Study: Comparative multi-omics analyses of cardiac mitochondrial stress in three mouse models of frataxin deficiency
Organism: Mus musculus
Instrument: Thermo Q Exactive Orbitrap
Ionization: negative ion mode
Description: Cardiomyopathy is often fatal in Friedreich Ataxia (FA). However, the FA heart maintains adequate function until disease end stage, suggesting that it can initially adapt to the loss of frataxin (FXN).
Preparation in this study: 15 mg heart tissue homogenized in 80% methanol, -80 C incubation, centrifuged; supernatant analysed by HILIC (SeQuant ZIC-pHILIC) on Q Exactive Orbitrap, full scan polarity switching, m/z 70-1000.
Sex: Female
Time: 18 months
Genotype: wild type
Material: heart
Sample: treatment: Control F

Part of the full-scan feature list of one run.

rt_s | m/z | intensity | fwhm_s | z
264 | 177.048 | 2.4e4 | 8 | -
264 | 130.060 | 1.9e4 | 49 | -
264 | 150.886 | 1.5e4 | 35 | -
265 | 125.900 | 7.4e4 | 7 | -
265 | 130.042 | 5.1e4 | 9 | -
265 | 193.050 | 1.7e4 | 62 | -
265 | 170.028 | 1.5e4 | 23 | -
266 | 160.868 | 1.5e4 | 12 | -
266 | 200.173 | 1.5e4 | 12 | -
268 | 147.946 | 6.9e4 | 19 | -
268 | 122.072 | 4.0e4 | 101 | -
268 | 177.034 | 2.8e4 | 184 | -
268 | 168.041 | 1.8e4 | 44 | -
269 | 121.041 | 4.0e4 | 8 | -
269 | 225.796 | 2.2e4 | 18 | -
269 | 106.041 | 2.0e4 | 134 | -
269 | 235.046 | 1.7e4 | 46 | -
269 | 154.034 | 1.7e4 | 13 | -
269 | 145.025 | 1.7e4 | 21 | -
269 | 277.144 | 1.6e4 | 46 | -
270 | 160.040 | 1.0e5 | 25 | -
270 | 149.988 | 7.9e4 | 62 | -
270 | 169.834 | 4.6e4 | 19 | -
270 | 167.836 | 4.5e4 | 40 | -
270 | 109.000 | 4.0e4 | 56 | -
270 | 205.867 | 3.3e4 | 12 | -
270 | 171.831 | 2.1e4 | 37 | -
270 | 158.871 | 2.0e4 | 13 | -
270 | 125.044 | 1.9e4 | 18 | -
272 | 146.908 | 6.3e4 | 22 | -
272 | 127.897 | 4.7e4 | 21 | -
272 | 212.835 | 4.0e4 | 13 | -
272 | 94.925 | 4.0e4 | 159 | -
272 | 223.798 | 4.0e4 | 18 | -
272 | 214.833 | 3.6e4 | 13 | -
272 | 148.906 | 3.0e4 | 16 | -
272 | 204.981 | 1.8e4 | 14 | -
272 | 122.036 | 1.7e4 | 35 | -
272 | 150.948 | 1.5e4 | 19 | -
272 | 303.037 | 1.5e4 | 17 | -
272 | 219.977 | 1.5e4 | 26 | -
273 | 125.900 | 1.0e5 | 14 | -
273 | 172.098 | 6.6e4 | 31 | -
273 | 130.042 | 5.1e4 | 8 | -
273 | 205.033 | 4.7e4 | 21 | -
273 | 203.869 | 3.4e4 | 13 | -
273 | 221.800 | 2.9e4 | 14 | -
273 | 261.134 | 2.4e4 | 25 | -
273 | 103.957 | 2.1e4 | 17 | -
273 | 234.158 | 1.9e4 | 63 | -
273 | 216.830 | 1.5e4 | 6 | -
273 | 222.937 | 1.5e4 | 13 | -
274 | 109.008 | 3.7e4 | 59 | -
274 | 177.048 | 2.5e4 | 31 | -
274 | 199.061 | 1.7e4 | 56 | -
274 | 238.927 | 1.7e4 | 12 | -
274 | 138.039 | 1.6e4 | 14 | -
274 | 119.039 | 1.5e4 | 14 | -
276 | 166.993 | 1.8e4 | 69 | -
276 | 140.071 | 1.5e4 | 18 | -
277 | 130.042 | 5.5e4 | 5 | -
277 | 121.041 | 4.3e4 | 8 | -
277 | 293.176 | 1.9e4 | 136 | -
277 | 150.044 | 1.7e4 | 9 | -
277 | 183.041 | 1.6e4 | 12 | -
277 | 203.046 | 1.5e4 | 9 | -
277 | 239.067 | 1.5e4 | 13 | -
277 | 166.062 | 1.5e4 | 18 | -
278 | 227.067 | 1.5e5 | 19 | 1
278 | 151.021 | 1.5e4 | 23 | -
279 | 149.945 | 4.2e4 | 13 | -
281 | 287.088 | 8.2e4 | 19 | -
281 | 137.892 | 1.9e4 | 52 | -
281 | 141.011 | 1.5e4 | 10 | -
282 | 290.063 | 7.9e4 | 17 | -
282 | 265.041 | 5.2e4 | 17 | -
282 | 149.977 | 1.7e4 | 10 | -
283 | 125.900 | 6.1e4 | 10 | -
283 | 192.088 | 5.2e4 | 21 | -
283 | 150.042 | 3.6e4 | 31 | -
283 | 183.066 | 2.6e4 | 249 | -
283 | 150.002 | 2.0e4 | 53 | -
283 | 109.034 | 1.8e4 | 95 | -
283 | 117.929 | 1.8e4 | 67 | -
283 | 179.056 | 1.7e4 | 79 | -
283 | 179.071 | 1.6e4 | 33 | -
285 | 130.042 | 5.0e4 | 8 | -
285 | 109.008 | 3.8e4 | 65 | -
285 | 119.039 | 1.5e4 | 9 | -
286 | 200.051 | 5.4e4 | 18 | -
286 | 132.868 | 3.6e4 | 41 | -
286 | 134.865 | 2.0e4 | 35 | -
287 | 274.962 | 1.7e4 | 15 | -
288 | 222.098 | 1.3e5 | 17 | -
288 | 225.072 | 1.9e4 | 15 | -
290 | 174.829 | 1.7e4 | 28 | -
290 | 349.021 | 1.6e4 | 25 | -
290 | 322.003 | 1.6e4 | 25 | -
290 | 189.040 | 1.6e4 | 22 | -
290 | 194.955 | 1.5e4 | 9 | -
291 | 112.987 | 4.3e4 | 10 | -
291 | 172.830 | 3.6e4 | 74 | -
291 | 120.066 | 2.0e4 | 15 | -
291 | 303.037 | 1.6e4 | 22 | -
291 | 117.075 | 1.6e4 | 18 | -
292 | 192.066 | 1.3e5 | 22 | 1
292 | 168.836 | 4.9e4 | 40 | -
292 | 121.041 | 3.7e4 | 38 | -
292 | 239.140 | 2.0e4 | 41 | -
292 | 150.044 | 1.8e4 | 8 | -
292 | 199.072 | 1.7e4 | 15 | -
292 | 137.010 | 1.6e4 | 23 | -
294 | 170.833 | 7.1e4 | 74 | -
295 | 209.949 | 2.9e4 | 20 | -
295 | 202.014 | 1.7e4 | 8 | -
295 | 283.028 | 1.5e4 | 9 | -
296 | 215.994 | 1.7e4 | 50 | -
296 | 138.039 | 1.5e4 | 13 | -
297 | 130.042 | 5.3e4 | 5 | -
299 | 151.008 | 1.7e4 | 9 | -
299 | 220.065 | 1.5e4 | 10 | -
299 | 167.071 | 1.5e4 | 31 | -
300 | 435.160 | 8.3e4 | 15 | 1
300 | 266.041 | 3.7e4 | 25 | -
300 | 246.078 | 3.5e4 | 24 | -
300 | 238.087 | 2.9e4 | 18 | -
300 | 207.085 | 2.8e4 | 16 | -
300 | 125.044 | 1.5e4 | 20 | -
301 | 291.063 | 1.5e5 | 24 | -
301 | 413.178 | 1.2e5 | 14 | 1
301 | 264.044 | 1.1e5 | 27 | -
301 | 290.068 | 3.3e4 | 15 | -
301 | 364.075 | 2.6e4 | 20 | -
301 | 79.957 | 2.0e4 | 20 | -
302 | 288.089 | 8.5e4 | 21 | -
302 | 222.077 | 1.5e4 | 41 | -
304 | 206.077 | 3.2e4 | 18 | -
304 | 145.062 | 2.8e4 | 42 | -
304 | 293.176 | 1.9e4 | 18 | -
304 | 370.091 | 1.7e4 | 9 | -
304 | 109.010 | 1.7e4 | 11 | -
304 | 119.039 | 1.7e4 | 15 | -
304 | 206.009 | 1.6e4 | 6 | -
304 | 183.041 | 1.5e4 | 6 | -
305 | 269.081 | 3.6e4 | 22 | -
306 | 112.987 | 3.8e4 | 10 | -
306 | 96.987 | 1.9e4 | 31 | -
306 | 113.027 | 1.8e4 | 23 | -
306 | 228.046 | 1.8e4 | 6 | -
308 | 226.049 | 5.8e4 | 15 | -
308 | 168.005 | 2.6e4 | 38 | -
308 | 164.994 | 2.3e4 | 81 | -
308 | 228.205 | 1.8e4 | 10 | -
309 | 267.066 | 3.3e4 | 16 | -
310 | 473.182 | 8.5e4 | 10 | -
310 | 130.042 | 5.0e4 | 25 | -
310 | 250.093 | 4.6e4 | 16 | -
310 | 429.050 | 2.2e4 | 37 | -
310 | 135.012 | 1.9e4 | 12 | -
310 | 201.077 | 1.8e4 | 43 | -
310 | 277.144 | 1.7e4 | 5 | -
310 | 234.033 | 1.6e4 | 34 | -
311 | 188.002 | 5.5e4 | 16 | -
311 | 246.171 | 1.7e4 | 6 | -
311 | 234.976 | 1.6e4 | 10 | -
311 | 143.054 | 1.6e4 | 38 | -
312 | 186.150 | 3.6e4 | 20 | -
312 | 290.161 | 3.4e4 | 15 | -
312 | 202.108 | 1.9e4 | 10 | -
312 | 197.082 | 1.6e4 | 19 | -
314 | 87.045 | 1.5e5 | 22 | -
314 | 121.944 | 6.3e4 | 53 | -
314 | 158.118 | 6.0e4 | 17 | -
314 | 230.140 | 2.2e4 | 16 | -
314 | 195.933 | 1.8e4 | 10 | -
314 | 124.015 | 1.7e4 | 16 | -
314 | 119.030 | 1.6e4 | 153 | -
314 | 145.999 | 1.5e4 | 12 | -
315 | 209.045 | 9.2e4 | 17 | -
315 | 557.257 | 4.2e4 | 15 | -
315 | 533.211 | 1.7e4 | 10 | -
315 | 159.041 | 1.5e4 | 11 | -
316 | 125.900 | 3.9e4 | 37 | -
316 | 188.093 | 2.4e4 | 15 | -
316 | 109.001 | 2.1e4 | 16 | -
316 | 147.066 | 2.0e4 | 39 | -
316 | 116.043 | 2.0e4 | 113 | -
316 | 138.028 | 1.9e4 | 52 | -
317 | 190.054 | 6.9e4 | 13 | -
317 | 366.014 | 5.6e4 | 21 | -
317 | 239.140 | 2.4e4 | 10 | -
317 | 249.149 | 2.0e4 | 198 | -
319 | 152.986 | 3.8e4 | 16 | -
319 | 314.100 | 3.5e4 | 20 | -
319 | 325.957 | 3.4e4 | 18 | -
319 | 134.006 | 2.7e4 | 25 | -
319 | 541.172 | 2.7e4 | 22 | -
319 | 266.074 | 2.6e4 | 13 | -
319 | 364.066 | 2.6e4 | 18 | -
319 | 140.071 | 2.0e4 | 24 | -
319 | 222.077 | 1.9e4 | 11 | -
320 | 118.969 | 7.3e4 | 33 | -
320 | 302.048 | 6.2e4 | 20 | -
320 | 408.100 | 5.8e4 | 18 | -
320 | 326.084 | 5.3e4 | 16 | -
320 | 107.036 | 4.8e4 | 22 | -
320 | 134.041 | 4.4e4 | 20 | -
320 | 92.928 | 4.1e4 | 48 | -
320 | 312.049 | 3.7e4 | 15 | -
320 | 326.142 | 2.5e4 | 17 | -
320 | 117.929 | 2.5e4 | 100 | -
320 | 302.043 | 2.4e4 | 15 | -
320 | 370.074 | 2.4e4 | 12 | -
320 | 246.981 | 2.2e4 | 10 | -
320 | 205.025 | 2.1e4 | 201 | -
320 | 168.041 | 2.0e4 | 9 | -
320 | 326.073 | 1.9e4 | 11 | -
320 | 101.981 | 1.7e4 | 45 | -
320 | 406.051 | 1.5e4 | 10 | -
321 | 81.529 | 5.8e4 | 17 | -
321 | 430.095 | 4.4e4 | 21 | -
321 | 85.004 | 3.4e4 | 259 | -
321 | 267.108 | 3.0e4 | 16 | -
321 | 305.023 | 2.8e4 | 26 | -
321 | 339.067 | 2.7e4 | 16 | -
321 | 177.047 | 2.3e4 | 59 | -
321 | 75.518 | 2.2e4 | 15 | -
321 | 490.103 | 2.0e4 | 15 | -
321 | 160.061 | 1.9e4 | 67 | -
321 | 174.019 | 1.8e4 | 56 | -
322 | 392.088 | 1.4e5 | 13 | -
322 | 380.082 | 7.2e4 | 15 | -
322 | 309.096 | 4.6e4 | 16 | -
322 | 445.147 | 4.0e4 | 11 | -
322 | 94.925 | 3.0e4 | 49 | -
322 | 424.078 | 2.9e4 | 17 | -
322 | 137.967 | 2.6e4 | 39 | -
322 | 127.897 | 2.2e4 | 11 | -
322 | 219.007 | 2.0e4 | 13 | -
323 | 267.086 | 7.4e4 | 17 | -
323 | 324.048 | 6.6e4 | 16 | -
323 | 125.900 | 4.6e4 | 17 | -
323 | 137.986 | 4.4e4 | 26 | -
323 | 506.081 | 2.4e4 | 8 | -
323 | 157.025 | 2.1e4 | 132 | -
323 | 222.098 | 1.9e4 | 11 | -
323 | 204.970 | 1.8e4 | 40 | -
323 | 166.026 | 1.7e4 | 11 | -
325 | 288.071 | 3.1e4 | 10 | -
325 | 384.152 | 2.0e4 | 7 | -
326 | 408.113 | 7.9e4 | 20 | -
326 | 134.042 | 7.8e4 | 22 | -
326 | 229.038 | 2.5e4 | 7 | -
326 | 193.050 | 2.0e4 | 9 | -
326 | 277.144 | 1.9e4 | 10 | -
326 | 135.055 | 1.8e4 | 20 | -
327 | 156.991 | 8.7e4 | 317 | -
327 | 223.020 | 8.6e4 | 50 | -
327 | 133.992 | 3.3e4 | 10 | -
327 | 149.010 | 3.0e4 | 174 | -
328 | 143.991 | 9.3e4 | 49 | -
328 | 194.955 | 4.1e4 | 57 | -
328 | 209.969 | 3.0e4 | 16 | -
328 | 246.981 | 2.9e4 | 34 | -
328 | 136.053 | 1.7e4 | 13 | -
328 | 165.041 | 1.5e4 | 9 | -
330 | 192.958 | 1.1e5 | 106 | -
330 | 263.012 | 2.0e4 | 18 | -
330 | 140.071 | 1.8e4 | 32 | -
330 | 177.055 | 1.8e4 | 12 | -
330 | 144.111 | 1.6e4 | 16 | -
331 | 219.977 | 6.4e4 | 36 | -
331 | 109.000 | 3.7e4 | 35 | -
331 | 198.975 | 2.8e4 | 27 | -
331 | 284.990 | 2.0e4 | 44 | -
332 | 210.044 | 8.8e4 | 14 | -
332 | 218.049 | 3.4e4 | 13 | -
332 | 168.914 | 1.9e4 | 25 | -
333 | 274.962 | 4.6e4 | 52 | -
333 | 301.980 | 2.7e4 | 43 | -
333 | 198.077 | 1.9e4 | 68 | -
333 | 155.010 | 1.7e4 | 43 | -
335 | 170.024 | 7.3e4 | 16 | -
335 | 197.042 | 7.1e4 | 16 | -
335 | 149.988 | 5.5e4 | 6 | -
335 | 184.019 | 3.3e4 | 13 | -
335 | 172.021 | 2.6e4 | 16 | -
335 | 195.933 | 2.2e4 | 38 | -
335 | 125.044 | 1.9e4 | 31 | -
335 | 186.041 | 1.9e4 | 23 | -
335 | 365.031 | 1.8e4 | 33 | -
335 | 112.012 | 1.7e4 | 23 | -
335 | 258.984 | 1.6e4 | 5 | -
335 | 138.039 | 1.6e4 | 40 | -
336 | 182.022 | 9.0e4 | 15 | -
336 | 310.114 | 8.8e4 | 14 | -
336 | 109.007 | 3.3e4 | 88 | -
336 | 206.067 | 2.3e4 | 14 | -
336 | 162.056 | 2.1e4 | 129 | -
336 | 148.023 | 1.7e4 | 40 | -
337 | 334.187 | 2.4e4 | 17 | -
337 | 108.974 | 1.6e4 | 26 | -
337 | 112.981 | 1.6e4 | 26 | -
338 | 130.042 | 5.2e4 | 17 | -
338 | 188.071 | 4.1e4 | 14 | -
338 | 214.048 | 3.0e4 | 14 | -
338 | 197.056 | 2.8e4 | 161 | -
338 | 149.945 | 2.7e4 | 168 | -
338 | 162.982 | 1.7e4 | 55 | -
338 | 84.991 | 1.7e4 | 41 | -
338 | 297.243 | 1.6e4 | 10 | -
340 | 149.988 | 6.7e4 | 13 | -
340 | 125.900 | 3.5e4 | 10 | -
340 | 154.062 | 1.6e4 | 22 | -
341 | 109.000 | 4.1e4 | 41 | -
341 | 178.072 | 3.1e4 | 17 | -
341 | 210.008 | 2.7e4 | 17 | -
341 | 160.061 | 1.9e4 | 15 | -
341 | 150.948 | 1.9e4 | 26 | -
341 | 130.060 | 1.7e4 | 10 | -
341 | 113.027 | 1.7e4 | 15 | -
341 | 231.087 | 1.5e4 | 32 | -
342 | 170.082 | 2.6e4 | 139 | -
342 | 157.014 | 1.7e4 | 5 | -
344 | 112.055 | 1.5e4 | 17 | -
345 | 194.049 | 4.7e4 | 17 | -
345 | 127.897 | 1.5e4 | 21 | -
346 | 112.987 | 4.3e4 | 29 | -
346 | 177.048 | 2.4e4 | 53 | -
346 | 112.056 | 1.8e4 | 12 | -
347 | 168.005 | 8.0e4 | 5 | -
347 | 145.062 | 7.0e4 | 5 | -
347 | 346.055 | 4.0e4 | 9 | -
347 | 186.113 | 3.3e4 | 17 | -
347 | 146.028 | 2.4e4 | 9 | -
347 | 152.002 | 1.8e4 | 18 | -
347 | 112.047 | 1.8e4 | 21 | -
347 | 277.144 | 1.5e4 | 44 | -
349 | 176.038 | 6.3e4 | 15 | -
349 | 208.119 | 2.1e4 | 17 | -
349 | 258.984 | 1.7e4 | 17 | -
350 | 204.088 | 2.8e4 | 39 | -
350 | 268.140 | 2.7e4 | 14 | -
350 | 356.965 | 2.4e4 | 32 | -
350 | 155.108 | 1.6e4 | 44 | -
350 | 76.012 | 1.5e4 | 33 | -
351 | 149.988 | 7.0e4 | 52 | -
351 | 181.009 | 4.5e4 | 34 | -
351 | 170.833 | 2.4e4 | 41 | -
351 | 202.051 | 2.0e4 | 17 | -
351 | 144.045 | 2.0e4 | 129 | -
351 | 239.059 | 1.8e4 | 24 | -
353 | 128.018 | 1.6e4 | 23 | -
354 | 114.936 | 1.2e5 | 164 | -
354 | 125.900 | 3.6e4 | 14 | -
354 | 132.868 | 1.7e4 | 15 | -
354 | 168.836 | 1.5e4 | 10 | -
355 | 115.023 | 2.1e4 | 107 | -
356 | 184.038 | 2.4e4 | 16 | -
356 | 120.066 | 2.1e4 | 20 | -
356 | 206.046 | 1.5e4 | 30 | -
358 | 158.118 | 2.3e4 | 10 | -
359 | 125.900 | 3.0e4 | 6 | -
359 | 130.060 | 1.8e4 | 24 | -
360 | 215.994 | 2.0e4 | 42 | -
360 | 110.044 | 1.7e4 | 38 | -
360 | 235.046 | 1.5e4 | 13 | -
362 | 190.072 | 4.5e4 | 17 | -
362 | 147.066 | 3.5e4 | 30 | -
362 | 276.145 | 1.8e4 | 6 | -
362 | 144.103 | 1.8e4 | 11 | -
363 | 109.001 | 2.8e4 | 10 | -
363 | 216.124 | 2.3e4 | 14 | -
363 | 195.066 | 2.1e4 | 31 | -
363 | 172.134 | 2.1e4 | 9 | -
363 | 357.055 | 2.0e4 | 14 | -
363 | 172.025 | 1.9e4 | 32 | -
363 | 290.071 | 1.7e4 | 13 | -
363 | 157.033 | 1.5e4 | 13 | -
363 | 109.034 | 1.5e4 | 53 | -
364 | 219.014 | 4.0e4 | 127 | -
364 | 244.059 | 3.6e4 | 16 | -
364 | 383.024 | 2.5e4 | 13 | -
364 | 385.074 | 2.4e4 | 14 | -
364 | 341.039 | 2.1e4 | 10 | -
364 | 279.053 | 2.1e4 | 8 | -
364 | 345.030 | 1.5e4 | 9 | -
364 | 217.014 | 1.5e4 | 25 | -
365 | 200.056 | 6.2e4 | 19 | -
365 | 301.021 | 6.2e4 | 15 | -
365 | 487.131 | 6.0e4 | 13 | -
365 | 407.068 | 6.0e4 | 15 | -
365 | 401.051 | 5.2e4 | 14 | -
365 | 180.033 | 3.8e4 | 14 | -
365 | 360.998 | 3.1e4 | 20 | -
365 | 483.054 | 2.9e4 | 18 | -
365 | 347.047 | 2.5e4 | 13 | -
365 | 509.113 | 1.7e4 | 5 | -
367 | 378.061 | 4.0e4 | 15 | -
367 | 328.040 | 3.4e4 | 16 | -
